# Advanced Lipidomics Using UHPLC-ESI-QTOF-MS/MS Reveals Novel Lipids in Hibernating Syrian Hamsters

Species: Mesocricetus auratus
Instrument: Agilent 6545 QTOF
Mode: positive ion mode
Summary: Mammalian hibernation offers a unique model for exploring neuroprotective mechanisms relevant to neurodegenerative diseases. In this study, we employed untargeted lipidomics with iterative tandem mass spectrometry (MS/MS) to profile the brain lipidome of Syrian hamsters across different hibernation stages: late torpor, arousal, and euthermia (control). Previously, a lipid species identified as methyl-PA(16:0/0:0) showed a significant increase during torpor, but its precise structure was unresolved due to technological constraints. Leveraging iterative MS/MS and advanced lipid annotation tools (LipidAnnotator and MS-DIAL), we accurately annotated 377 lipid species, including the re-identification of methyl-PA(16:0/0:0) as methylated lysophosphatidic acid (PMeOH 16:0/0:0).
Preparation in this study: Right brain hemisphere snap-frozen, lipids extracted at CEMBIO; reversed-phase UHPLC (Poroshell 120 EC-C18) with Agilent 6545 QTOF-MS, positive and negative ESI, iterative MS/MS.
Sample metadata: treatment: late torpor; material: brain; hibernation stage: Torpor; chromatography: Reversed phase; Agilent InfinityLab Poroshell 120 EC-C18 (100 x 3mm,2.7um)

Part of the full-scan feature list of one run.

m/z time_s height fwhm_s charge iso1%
797.526 620 6.2e2 16 - -
860.537 620 5.8e2 36 - -
566.428 621 5.8e2 43 - -
228.194 621 5.6e2 45 - -
433.284 622 6.1e2 64 - -
659.514 622 5.9e2 66 - -
625.605 623 6.0e2 18 - -
110.084 624 8.5e2 15 - -
765.566 624 6.7e2 13 - -
839.549 624 6.6e2 16 - -
188.968 627 1.4e3 41 - -
213.009 627 1.2e3 63 - -
399.317 628 1.4e3 105 - -
824.616 628 7.0e2 17 - -
130.086 628 7.0e2 57 - -
149.100 629 6.0e2 22 - -
148.954 630 8.5e2 53 - -
806.614 630 7.3e2 7 - -
740.556 630 6.0e2 35 1 67
254.138 631 1.0e3 73 - -
311.182 631 5.6e2 9 - -
206.914 632 7.2e2 26 - -
170.998 632 6.8e2 44 - -
818.603 633 1.2e3 14 1 65
371.163 633 7.5e2 62 - -
132.102 633 6.7e2 74 - -
129.109 633 6.6e2 84 - -
273.185 633 6.2e2 44 - -
223.116 634 3.0e3 106 - -
190.942 634 2.6e3 38 - -
287.208 634 9.1e2 111 - -
228.178 634 8.3e2 77 - -
103.955 634 6.2e2 48 - -
176.139 635 9.3e2 102 - -
268.998 635 9.2e2 36 - -
551.503 635 8.9e2 11 - -
810.644 635 6.0e2 10 - -
802.676 636 1.3e3 10 1 44
313.274 636 1.0e3 17 - -
286.232 636 8.2e2 97 - -
242.977 636 6.7e2 36 - -
824.657 636 6.5e2 9 - -
790.621 636 5.7e2 14 - -
230.957 638 9.7e2 27 - -
833.642 638 6.4e2 7 - -
828.691 639 2.1e3 13 1 66
848.616 639 1.0e3 14 - -
850.673 639 1.0e3 14 1 69
106.966 640 1.9e3 46 - -
764.596 640 9.8e2 16 1 65
742.618 640 9.6e2 14 1 53
152.107 640 8.5e2 88 - -
726.542 640 8.2e2 13 1 50
952.612 640 6.8e2 10 - -
128.954 641 5.2e3 47 - -
241.040 641 6.0e2 32 - -
126.127 643 7.4e2 53 - -
172.096 643 6.4e2 22 - -
228.984 643 6.1e2 30 - -
849.618 643 5.6e2 14 - -
198.993 644 1.2e3 29 - -
164.924 644 9.9e2 46 - -
208.133 644 7.8e2 41 - -
202.962 644 6.8e2 35 - -
820.618 645 1.5e3 18 1 58
578.549 645 6.7e2 11 - -
285.229 646 3.3e3 113 - -
796.582 646 2.8e3 18 1 58
636.603 646 2.3e3 17 1 47
766.571 646 8.8e2 16 1 43
626.659 646 6.3e2 17 - -
810.682 646 5.7e2 11 - -
246.928 646 5.5e2 32 - -
777.608 647 1.3e3 8 - -
240.154 647 5.7e2 35 - -
796.523 648 5.3e3 13 1 50
226.988 648 6.5e2 18 - -
252.159 648 6.3e2 47 - -
226.134 649 9.1e2 82 - -
676.527 650 1.6e3 12 1 37
878.525 650 1.4e3 13 1 57
135.044 650 6.9e2 45 - -
148.097 651 4.4e3 104 - -
984.470 651 1.1e3 11 - -
236.128 651 9.9e2 108 - -
838.512 652 8.1e2 15 - -
339.290 652 7.3e2 18 - -
186.912 652 5.7e2 30 - -
694.656 653 6.9e2 15 - -
384.295 654 1.1e3 120 - -
595.531 654 8.3e2 16 - -
169.134 654 7.1e2 60 - -
204.124 654 5.9e2 20 - -
742.570 655 8.7e2 19 - -
1090.472 655 8.3e2 12 1 69
902.525 656 3.1e3 12 1 67
577.518 656 7.4e2 16 - -
832.653 656 3.0e3 22 1 63
120.091 656 1.9e3 99 - -
811.612 656 1.2e3 22 - -
928.519 656 9.6e2 14 1 60
918.512 656 7.7e2 13 1 64
814.518 656 7.4e2 10 - -
878.482 656 6.7e2 10 - -
1000.522 656 6.6e2 10 - -
1008.470 657 2.4e3 11 1 49
862.512 657 1.6e3 11 1 44
814.678 657 9.4e2 9 - -
860.519 657 7.9e2 9 - -
152.144 657 6.9e2 46 - -
1552.107 657 6.6e2 8 1 90
413.266 657 5.9e2 62 - -
796.665 658 7.5e2 11 1 62
987.506 658 5.9e2 5 - -
112.095 659 1.6e3 95 - -
905.500 659 1.1e3 10 1 40
164.128 661 1.6e3 114 - -
858.598 661 1.0e3 11 1 54
894.668 663 2.8e3 12 1 64
178.131 663 7.8e2 21 - -
865.530 663 6.8e2 10 - -
870.669 664 4.0e3 13 1 55
679.469 664 1.8e3 10 1 55
143.125 664 7.7e2 102 - -
397.307 664 6.8e2 4 - -
355.368 664 6.2e2 55 - -
466.370 664 6.1e2 23 - -
383.330 664 5.8e2 15 - -
1092.487 664 5.8e2 7 - -
416.276 664 5.7e2 8 - -
786.681 665 1.7e3 9 1 54
608.608 665 1.3e3 19 1 44
862.631 665 1.2e3 19 1 72
858.668 665 1.2e3 13 1 55
563.465 665 9.9e2 13 - -
279.093 665 7.9e2 38 - -
816.526 665 7.8e2 9 - -
1112.288 665 6.8e2 9 1 103
773.616 665 6.3e2 12 - -
828.658 666 5.1e3 11 1 48
732.552 666 2.3e3 12 1 46
792.584 666 1.4e3 14 1 41
1010.484 666 1.4e3 15 1 76
907.515 666 9.3e2 14 - -
808.664 666 9.2e2 8 - -
930.535 666 7.6e2 13 - -
251.185 666 6.9e2 60 - -
357.147 666 6.3e2 56 - -
800.618 667 4.5e3 18 1 50
834.678 667 3.5e3 9 1 55
904.540 667 2.6e3 13 1 57
936.617 667 2.0e3 9 1 53
892.653 667 1.7e3 9 1 63
852.657 667 8.4e2 8 - -
885.670 667 7.8e2 8 - -
1480.108 667 7.3e2 4 1 77
1018.621 667 6.6e2 4 - -
318.279 667 5.9e2 80 - -
828.510 668 1.6e3 11 1 67
864.527 668 1.4e3 13 - -
850.591 668 1.1e3 14 1 50
934.454 668 1.1e3 8 - -
398.232 668 8.8e2 35 - -
920.533 668 8.8e2 12 - -
272.258 668 7.2e2 64 - -
842.653 669 2.8e3 14 - -
429.376 669 1.2e3 61 - -
983.258 669 6.8e2 5 - -
982.256 669 6.7e2 5 - -
157.140 669 6.0e2 39 - -
805.580 670 4.6e3 14 1 54
1023.283 670 1.2e3 7 1 102
456.286 670 1.0e3 47 - -
345.232 670 6.9e2 17 - -
298.347 670 6.7e2 7 - -
338.255 670 6.3e2 62 - -
824.618 671 2.2e3 11 1 41
756.580 671 1.1e3 10 - -
190.125 671 5.9e2 25 - -
892.607 672 8.3e2 5 - -
770.571 673 5.6e3 7 1 48
876.614 673 2.3e3 8 1 66
388.317 673 1.4e3 49 - -
443.344 673 1.0e3 76 - -
700.634 673 8.3e2 5 - -
882.669 673 7.3e2 9 - -
879.589 673 6.8e2 5 - -
367.270 673 6.4e2 103 - -
852.622 674 5.7e3 7 1 52
838.533 674 2.6e3 7 1 69
792.553 674 1.6e3 9 1 49
852.702 674 1.5e3 7 1 58
610.577 674 1.3e3 9 1 51
842.594 674 1.2e3 20 1 53
104.992 674 1.0e3 15 - -
740.558 674 7.9e2 10 - -
457.288 674 6.6e2 31 - -
841.650 675 4.3e3 14 - -
919.308 675 3.2e3 6 1 78
878.282 675 2.6e3 6 1 86
960.469 675 2.5e3 7 1 38
415.274 675 2.1e3 22 - -
814.513 675 2.1e3 12 1 54
758.568 675 1.9e3 10 1 48
150.113 675 1.9e3 114 - -
880.522 675 1.3e3 14 - -
666.638 675 1.2e3 12 - -
592.566 675 1.2e3 8 - -
860.615 675 1.2e3 8 1 65
399.355 675 1.1e3 52 - -
465.332 675 6.9e2 20 - -
202.217 675 6.0e2 69 - -
457.321 676 5.8e3 19 1 28
854.525 676 5.4e3 12 1 53
689.512 676 3.8e3 9 1 43
343.296 676 2.1e3 55 - -
461.286 676 1.7e3 57 - -
902.629 676 1.7e3 8 1 60
870.518 676 1.5e3 12 - -
618.578 676 1.4e3 6 - -
952.522 676 1.1e3 12 - -
936.528 676 9.6e2 10 - -
705.485 676 9.5e2 7 - -
515.347 676 8.7e2 28 - -
711.588 676 8.1e2 16 - -
383.269 676 8.0e2 24 - -
471.324 676 7.5e2 21 - -
1042.475 676 6.5e2 5 - -
494.566 676 6.1e2 10 - -
437.352 677 3.7e3 23 - -
769.628 677 3.3e3 13 - -
818.638 677 2.9e3 9 1 52
857.501 677 1.7e3 12 1 50
741.598 677 1.6e3 14 - -
1522.056 677 1.6e3 7 1 143
636.592 677 1.5e3 8 - -
830.482 677 1.2e3 11 - -
792.619 677 1.0e3 12 - -
606.458 677 9.7e2 25 - -
480.309 677 7.9e2 8 - -
1456.108 678 5.0e3 6 1 88
783.641 678 3.8e3 15 1 52
766.515 678 2.7e3 8 1 46
1478.090 678 2.6e3 6 1 91
1500.071 678 1.9e3 8 1 104
705.560 678 1.7e3 11 - -
812.517 678 1.3e3 9 1 70
587.539 678 1.1e3 7 - -
743.616 678 9.9e2 26 - -
788.496 678 9.2e2 20 - -
713.569 678 8.8e2 15 - -
529.421 678 5.9e2 30 - -
1502.087 679 4.1e3 6 1 64
1524.069 679 3.6e3 6 1 76
1546.055 679 2.0e3 6 1 93
790.512 679 1.9e3 6 1 53
584.526 679 1.2e3 10 1 59
400.345 679 1.1e3 31 - -
558.427 679 9.8e2 219 - -
928.690 679 9.7e2 5 - -
462.293 679 9.3e2 25 - -
325.228 679 7.5e2 66 - -
878.525 680 3.2e3 9 1 61
782.571 680 2.2e3 9 1 54
725.676 680 1.9e3 6 - -
894.519 680 1.3e3 9 - -
727.545 680 9.7e2 8 - -
699.660 680 8.4e2 4 - -
871.522 680 8.2e2 8 - -
355.368 680 7.3e2 10 - -
711.660 681 1.4e3 6 1 71
739.691 681 1.3e3 4 - -
463.316 681 1.1e3 76 - -
692.666 681 1.0e3 5 - -
881.503 681 9.8e2 4 - -
976.522 681 8.5e2 4 - -
298.346 681 8.5e2 9 - -
802.688 681 8.2e2 4 - -
530.529 681 7.7e2 4 - -
836.521 681 7.2e2 6 - -
610.514 681 6.8e2 4 - -
670.535 682 1.9e3 7 1 53
984.470 682 1.1e3 7 - -
922.696 682 7.5e2 4 - -
744.626 682 7.1e2 4 - -
617.514 683 3.0e3 7 1 43
1205.038 683 2.5e3 4 1 82
599.502 683 2.3e3 7 - -
313.274 683 1.8e3 7 - -
312.362 683 9.9e2 43 - -
230.248 683 8.5e2 117 - -
178.132 683 7.4e2 5 - -
904.536 683 5.8e2 4 - -
430.389 684 5.3e3 421 - -
655.470 684 5.1e3 6 1 50
444.379 684 4.9e3 71 - -
596.575 684 1.4e3 8 - -
585.444 684 9.0e2 26 - -
126.127 684 8.9e2 17 - -
106.966 684 8.2e2 5 - -
495.479 684 6.5e2 7 - -
836.619 685 3.3e3 5 - -
870.668 685 2.4e3 7 1 56
1023.282 685 2.4e3 7 1 81
822.538 685 2.1e3 7 1 48
982.256 685 1.5e3 7 1 91
425.366 685 1.4e3 39 - -
364.342 685 1.1e3 49 - -
131.162 685 9.6e2 60 - -
842.541 686 1.9e3 5 - -
785.084 686 1.7e3 4 - -
732.584 686 1.2e3 6 - -
972.530 686 1.1e3 5 - -
930.543 686 1.0e3 5 - -
358.367 686 7.3e2 14 - -
869.560 687 3.2e3 12 - -
609.593 687 2.7e3 7 - -
431.392 687 1.7e3 418 - -
742.614 687 1.3e3 20 - -
948.586 687 1.1e3 4 - -
465.388 687 9.5e2 27 - -
419.275 687 9.5e2 38 - -
964.582 687 9.2e2 4 - -
608.385 687 8.3e2 129 - -
586.466 687 7.0e2 17 - -
228.195 687 7.0e2 14 - -
804.589 688 2.1e3 10 - -
928.644 688 1.5e3 4 - -
942.616 688 8.9e2 5 - -
485.439 688 8.2e2 35 - -
538.398 688 7.2e2 8 - -
584.473 689 2.4e3 420 - -
594.350 689 1.8e3 6 - -
497.425 689 1.7e3 180 - -
1609.230 689 8.6e2 5 - -
681.485 690 5.8e3 5 1 49
643.530 690 3.0e3 6 1 55
792.549 690 2.4e3 12 - -
798.092 690 2.4e3 6 - -
625.519 690 2.3e3 6 - -
1550.207 690 2.1e3 5 1 96
920.686 690 1.8e3 6 - -
540.303 690 1.7e3 6 - -
799.542 690 1.7e3 14 - -
339.289 690 1.7e3 5 - -
998.546 690 1.7e3 9 1 60
493.420 690 1.0e3 14 - -
196.181 690 7.5e2 116 - -
828.692 691 5.5e3 5 1 49
1566.222 691 3.0e3 5 1 85
888.647 691 2.5e3 5 1 56
956.556 691 1.8e3 9 1 62
952.612 691 1.7e3 4 - -
1634.249 691 1.6e3 5 1 98
600.518 691 9.4e2 9 - -
950.562 691 7.7e2 6 - -
627.528 691 7.4e2 11 - -
766.575 692 5.5e3 7 1 61
1584.194 692 3.3e3 4 - -
1204.903 692 3.3e3 4 - -
720.553 692 3.0e3 6 - -
1592.238 692 2.2e3 4 1 100
990.598 692 2.0e3 8 1 49
904.573 692 1.4e3 6 2 102
922.555 692 1.4e3 4 - -
1542.181 692 1.4e3 6 1 103
917.597 692 1.1e3 5 - -
800.110 692 1.1e3 4 2 121
880.541 692 8.4e2 7 - -
615.491 693 3.1e3 11 1 32
610.541 693 3.0e3 7 1 54
870.559 693 2.7e3 11 1 44
974.603 693 2.6e3 9 1 50
862.699 693 2.4e3 7 1 46
628.356 693 1.9e3 7 - -
850.592 693 1.6e3 8 1 83
575.501 693 1.3e3 10 - -
831.595 693 1.1e3 10 - -
911.552 693 1.1e3 12 1 70
905.694 693 1.0e3 5 - -
409.372 693 8.5e2 37 - -
1072.600 693 7.7e2 5 - -
852.587 694 4.9e3 9 1 53
1602.239 694 2.4e3 4 1 108
758.613 694 2.4e3 5 - -
842.574 694 1.8e3 6 - -
908.592 694 1.5e3 6 1 63
946.572 694 1.2e3 8 - -
824.108 695 3.1e3 5 - -
676.634 695 3.0e3 6 1 54
919.608 695 1.9e3 13 - -
862.554 695 1.6e3 15 - -
921.592 695 1.6e3 5 1 68
832.696 696 4.2e3 4 1 60
104.107 696 2.0e3 25 - -
405.368 696 1.1e3 49 - -
165.965 696 9.3e2 6 - -
890.577 696 7.4e2 4 - -
791.538 697 5.2e3 5 - -
936.617 697 3.4e3 4 - -
